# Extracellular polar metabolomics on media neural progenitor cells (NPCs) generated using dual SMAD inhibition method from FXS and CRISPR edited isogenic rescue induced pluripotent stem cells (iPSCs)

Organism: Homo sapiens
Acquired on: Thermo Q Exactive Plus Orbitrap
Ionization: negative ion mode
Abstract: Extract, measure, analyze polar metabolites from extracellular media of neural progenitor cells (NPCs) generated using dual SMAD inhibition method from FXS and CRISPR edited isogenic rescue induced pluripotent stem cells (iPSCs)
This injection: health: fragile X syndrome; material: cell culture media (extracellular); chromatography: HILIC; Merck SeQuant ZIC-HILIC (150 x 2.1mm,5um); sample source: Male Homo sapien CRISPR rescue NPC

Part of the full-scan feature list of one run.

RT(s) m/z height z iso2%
396 215.056 7.7e4 - -
396 139.039 7.0e4 - -
396 175.953 6.6e4 - -
398 132.029 8.1e4 - -
398 251.101 7.4e4 - -
398 232.065 5.7e4 - -
401 128.009 1.3e5 - -
401 103.998 1.2e5 - -
401 99.044 9.8e4 - -
401 411.089 9.6e4 - -
401 133.991 9.0e4 - -
401 170.081 7.6e4 - -
401 317.112 7.1e4 - -
401 223.039 6.6e4 - -
401 288.021 4.0e5 - -
402 93.033 6.3e5 - -
402 105.018 4.9e5 - -
402 139.006 2.9e5 - -
402 135.011 1.5e5 - -
402 184.006 1.0e5 - -
402 145.061 9.3e4 - -
402 78.973 8.4e4 - -
402 366.053 7.8e4 - -
402 172.969 7.3e4 - -
402 343.064 6.8e4 - -
402 281.108 5.7e4 - -
404 133.051 7.4e5 - -
404 265.148 2.7e5 - -
404 89.013 1.7e5 - -
404 203.013 1.3e5 - -
404 165.077 1.1e5 - -
404 290.008 1.0e5 - -
404 215.093 9.2e4 - -
404 93.996 8.6e4 - -
404 252.088 7.6e4 - -
404 298.156 7.6e4 - -
404 246.099 6.4e4 - -
404 241.072 6.0e4 - -
405 134.035 7.3e5 - -
405 136.050 6.4e5 - -
405 108.019 5.4e5 - -
405 149.046 3.7e5 - -
405 144.056 3.6e5 - -
405 216.088 3.1e5 - -
405 146.035 2.5e5 - -
405 114.018 2.4e5 - -
405 134.071 2.2e5 - -
405 94.003 2.1e5 - -
405 96.055 1.9e5 - -
405 188.057 1.9e5 - -
405 133.059 1.9e5 - -
405 135.066 1.9e5 - -
405 120.019 1.8e5 - -
405 166.061 1.7e5 - -
405 150.055 1.7e5 - -
405 138.030 1.7e5 - -
405 342.120 1.6e5 1 -
405 199.073 1.5e5 - -
405 178.061 1.4e5 - -
405 148.014 1.4e5 - -
405 132.019 1.4e5 - -
405 146.054 1.3e5 - -
405 191.093 1.3e5 - -
405 158.071 1.3e5 - -
405 142.040 1.3e5 - -
405 204.088 1.2e5 - -
405 212.056 1.2e5 - -
405 176.057 1.2e5 - -
405 141.066 1.1e5 - -
405 211.073 1.1e5 - -
405 98.035 1.1e5 - -
405 336.022 1.1e5 - -
405 135.019 1.1e5 - -
405 196.028 1.0e5 - -
405 72.992 1.0e5 - -
405 188.093 8.8e4 - -
405 182.046 8.6e4 - -
405 176.082 8.5e4 - -
405 217.072 7.8e4 - -
405 117.045 7.6e4 - -
405 215.056 7.5e4 - -
405 96.968 7.3e4 - -
405 126.019 7.0e4 - -
405 187.073 7.0e4 - -
405 205.028 6.8e4 - -
405 156.065 6.8e4 - -
406 432.009 5.3e5 - -
406 413.999 4.0e5 1 11
406 163.039 3.7e5 - -
406 391.155 3.7e5 1 5
406 169.097 3.6e5 - -
406 138.066 2.3e5 - -
406 440.148 2.1e5 - -
406 119.049 1.9e5 - -
406 96.008 1.7e5 - -
406 160.062 1.5e5 - -
406 181.063 1.2e5 - -
406 203.093 1.2e5 - -
406 242.041 1.0e5 - -
406 140.045 1.0e5 - -
406 114.051 8.9e4 - -
406 213.077 8.9e4 - -
406 162.030 8.5e4 - -
406 147.055 8.0e4 - -
406 136.998 7.6e4 - -
406 221.154 7.3e4 - -
406 474.843 6.4e4 1 -
407 405.105 2.1e5 1 -
407 586.180 1.5e5 1 -
407 258.044 7.2e4 - -
408 202.048 5.4e5 - -
408 267.066 2.9e5 - -
408 399.097 2.0e5 1 -
408 238.127 1.4e5 - -
408 522.183 1.3e5 1 -
408 187.108 1.2e5 - -
408 166.050 9.5e4 - -
408 281.045 7.8e4 - -
408 143.070 6.4e4 - -
408 433.010 1.2e5 - -
408 594.211 9.4e4 1 -
409 79.956 2.3e5 - -
409 182.070 1.1e5 - -
409 94.991 1.0e5 - -
409 484.880 9.2e4 - -
409 126.055 8.6e4 - -
409 107.049 7.3e4 - -
410 447.164 1.4e5 1 -
411 110.975 2.3e5 - -
411 94.950 8.2e4 - -
411 217.072 6.9e4 - -
411 220.101 6.7e4 - -
411 201.089 5.7e4 - -
412 135.044 3.8e5 - -
412 134.060 1.2e5 - -
412 126.027 1.0e5 - -
414 77.968 5.3e5 - -
414 358.003 1.1e5 - -
414 157.086 7.2e4 - -
414 209.934 5.9e4 - -
414 297.153 2.8e5 - -
415 341.109 2.1e5 - -
415 253.086 1.9e5 - -
415 172.949 1.1e5 - -
415 195.905 7.6e4 - -
416 136.935 6.7e4 - -
416 122.071 5.9e4 - -
416 208.061 5.8e4 - -
418 120.065 7.0e5 - -
418 156.943 4.6e5 - -
418 162.022 9.8e4 - -
418 156.951 8.4e4 - -
418 165.066 7.5e4 - -
418 180.077 7.4e4 - -
418 96.968 7.2e4 - -
418 108.995 6.5e4 - -
418 188.093 5.7e4 - -
418 311.902 1.9e5 - -
419 166.017 1.8e5 - -
419 312.899 1.3e5 - -
419 107.049 8.1e4 - -
419 111.044 5.8e4 - -
420 369.153 8.6e4 - -
421 137.939 1.5e5 - -
421 371.868 8.2e4 - -
422 155.946 6.5e5 - -
422 93.033 6.3e5 - -
422 135.944 3.9e5 - -
422 293.891 3.0e5 - -
422 294.888 2.1e5 - -
422 124.006 1.5e5 - -
422 172.964 1.1e5 - -
422 136.990 1.1e5 - -
422 152.034 7.7e4 - -
422 170.081 7.2e4 - -
422 197.092 5.9e4 - -
424 94.976 1.8e5 - -
424 94.991 1.3e5 - -
424 118.003 1.1e5 - -
424 370.869 2.8e5 - -
425 174.961 2.5e5 - -
425 79.956 2.1e5 - -
425 185.082 2.1e5 - -
425 137.986 1.7e5 - -
425 165.018 1.7e5 - -
425 76.003 1.5e5 - -
425 134.972 1.2e5 - -
425 158.035 1.0e5 - -
425 213.078 1.0e5 - -
425 155.045 8.4e4 - -
425 352.858 6.6e4 - -
425 187.097 6.4e4 - -
426 186.078 7.4e5 - -
426 108.019 7.3e5 - -
426 90.008 7.3e5 - -
426 147.067 6.9e5 - -
426 175.062 6.6e5 - -
426 124.050 6.3e5 - -
426 150.066 6.1e5 - -
426 149.046 5.6e5 - -
426 82.040 5.5e5 - -
426 110.035 5.2e5 - -
426 162.066 4.7e5 - -
426 189.077 4.7e5 - -
426 172.062 4.6e5 - -
426 187.062 4.5e5 - -
426 146.071 4.1e5 - -
426 173.046 4.0e5 - -
426 177.077 3.9e5 - -
426 95.024 3.9e5 - -
426 160.051 3.6e5 - -
426 190.073 3.6e5 - -
426 146.035 3.5e5 - -
426 138.066 3.5e5 - -
426 99.019 3.3e5 - -
426 214.073 3.2e5 - -
426 213.089 3.1e5 - -
426 210.078 3.1e5 - -
426 173.082 3.1e5 - -
426 116.024 2.9e5 - -
426 225.089 2.9e5 - -
426 134.071 2.7e5 - -
426 123.019 2.6e5 - -
426 160.062 2.5e5 - -
426 183.067 2.5e5 - -
426 158.046 2.5e5 - -
426 201.077 2.4e5 - -
426 191.057 2.4e5 - -
426 161.082 2.3e5 - -
426 150.030 2.3e5 - -
426 139.050 2.3e5 - -
426 162.077 2.3e5 - -
426 164.046 2.2e5 - -
426 200.093 2.2e5 - -
426 133.059 2.2e5 - -
426 212.094 2.2e5 - -
426 94.003 2.2e5 - -
426 188.057 2.2e5 - -
426 228.089 2.1e5 - -
426 196.061 2.1e5 - -
426 119.060 2.1e5 - -
426 164.082 2.1e5 - -
426 97.039 2.1e5 - -
426 138.030 2.1e5 - -
426 152.045 2.0e5 - -
426 156.056 2.0e5 - -
426 120.019 1.9e5 - -
426 96.008 1.9e5 - -
426 132.019 1.8e5 - -
426 241.084 1.8e5 - -
426 204.088 1.8e5 - -
426 169.051 1.8e5 - -
426 243.100 1.7e5 - -
426 158.071 1.6e5 - -
426 89.013 1.6e5 - -
426 148.062 1.6e5 - -
426 199.062 1.6e5 - -
426 96.055 1.6e5 - -
426 178.061 1.5e5 - -
426 162.030 1.5e5 - -
426 211.073 1.5e5 - -
426 104.024 1.5e5 - -
426 147.030 1.5e5 - -
426 94.040 1.5e5 - -
426 203.093 1.5e5 - -
426 165.077 1.5e5 - -
426 185.046 1.4e5 - -
426 205.072 1.4e5 - -
426 226.073 1.4e5 - -
426 176.046 1.3e5 - -
426 142.040 1.3e5 - -
426 151.061 1.3e5 - -
426 172.051 1.2e5 - -
426 98.035 1.2e5 - -
426 188.093 1.2e5 - -
426 229.084 1.2e5 - -
426 191.093 1.2e5 - -
426 217.072 1.2e5 - -
426 100.984 1.2e5 - -
426 207.051 1.2e5 - -
426 115.014 1.1e5 - -
426 117.045 1.1e5 - -
426 149.035 1.0e5 - -
426 115.029 1.0e5 - -
426 220.083 1.0e5 - -
426 126.018 9.9e4 - -
426 137.046 9.2e4 - -
426 84.019 9.1e4 - -
426 215.093 9.1e4 - -
426 140.045 9.0e4 - -
426 247.093 8.9e4 - -
426 207.088 8.8e4 - -
426 227.068 7.9e4 - -
426 172.969 7.9e4 - -
426 226.109 7.8e4 - -
426 257.115 7.6e4 - -
426 96.044 7.5e4 - -
426 231.088 6.3e4 - -
426 132.038 6.3e4 - -
426 94.970 5.7e4 - -
428 239.140 2.3e5 1 -
428 386.973 1.4e5 - -
428 287.052 1.0e5 - -
428 417.155 9.2e4 1 -
428 222.098 9.0e4 - -
428 138.055 7.7e4 - -
429 200.056 4.5e5 - -
429 194.939 3.3e5 - -
429 148.990 1.7e5 - -
429 235.953 7.9e4 - -
429 272.078 6.1e4 - -
431 164.038 5.6e5 - -
431 338.004 1.1e5 - -
431 74.992 1.0e5 - -
431 328.925 6.0e4 - -
431 338.085 1.3e5 1 9
432 79.956 1.6e5 - -
432 167.020 1.2e5 - -
432 157.086 8.3e4 - -
432 176.082 7.7e4 - -
432 234.932 6.2e4 - -
434 80.964 7.1e5 - -
434 94.982 1.8e5 - -
434 245.114 9.2e4 - -
434 222.078 7.6e4 - -
434 172.051 6.9e4 - -
434 189.041 6.1e4 - -
434 249.089 6.1e4 - -
435 90.970 2.7e5 - -
435 260.980 1.4e5 - -
435 346.879 1.1e5 - -
435 74.992 1.0e5 - -
435 365.889 9.0e4 - -
436 133.051 6.5e5 - -
436 111.055 2.0e5 - -
436 94.003 1.8e5 - -
436 146.054 1.5e5 - -
436 76.003 1.4e5 - -
436 258.982 1.4e5 - -
436 297.823 1.3e5 - -
436 137.046 1.3e5 - -
436 140.045 1.2e5 - -
436 94.040 1.1e5 - -
436 142.916 9.9e4 - -
436 299.820 9.5e4 - -
436 408.839 9.2e4 - -
436 172.070 8.8e4 - -
436 136.039 7.5e4 - -
436 97.003 7.4e4 - -
436 149.054 7.3e4 - -
436 137.071 6.8e4 - -
436 230.916 6.0e4 - -
437 257.819 4.9e5 - -
437 255.822 4.5e5 - -
437 259.816 1.4e5 - -
437 410.837 8.6e4 1 -
437 221.842 6.1e4 - -
437 315.833 5.7e4 - -
437 317.830 5.7e4 - -
438 332.859 4.2e5 1 10
438 330.862 3.8e5 1 -
438 255.881 9.5e4 - -
438 140.918 8.9e4 - -
438 178.814 7.5e4 - -
439 94.982 1.8e5 - -
441 136.862 2.5e5 - -
441 170.832 1.8e5 - -
441 201.801 1.7e5 - -
441 167.835 1.7e5 - -
441 182.824 1.6e5 - -
441 171.831 1.3e5 - -
441 168.835 1.1e5 - -
441 172.829 9.4e4 - -
441 253.884 8.7e4 - -
441 178.072 8.4e4 - -
441 213.078 8.1e4 - -
441 311.045 7.0e4 - -
441 231.100 6.9e4 - -
441 157.086 5.7e4 - -
442 136.032 1.9e5 - -
442 328.169 1.9e5 1 35
442 203.056 1.5e5 - -
442 157.907 1.3e5 - -
442 417.180 8.7e4 1 27
442 253.086 2.0e5 1 -
442 239.003 1.3e5 - -
444 134.864 5.0e5 - -
444 262.996 4.6e5 - -
444 293.176 3.9e5 1 -
444 170.023 1.7e5 - -
444 155.910 1.7e5 - -
444 130.956 1.4e5 - -
444 295.097 1.2e5 1 -
444 180.826 9.8e4 - -
444 215.056 8.0e4 - -
444 232.901 7.1e4 - -
444 153.868 6.5e4 - -
444 258.837 6.3e4 - -
444 236.105 6.2e4 - -
444 256.836 5.7e4 - -
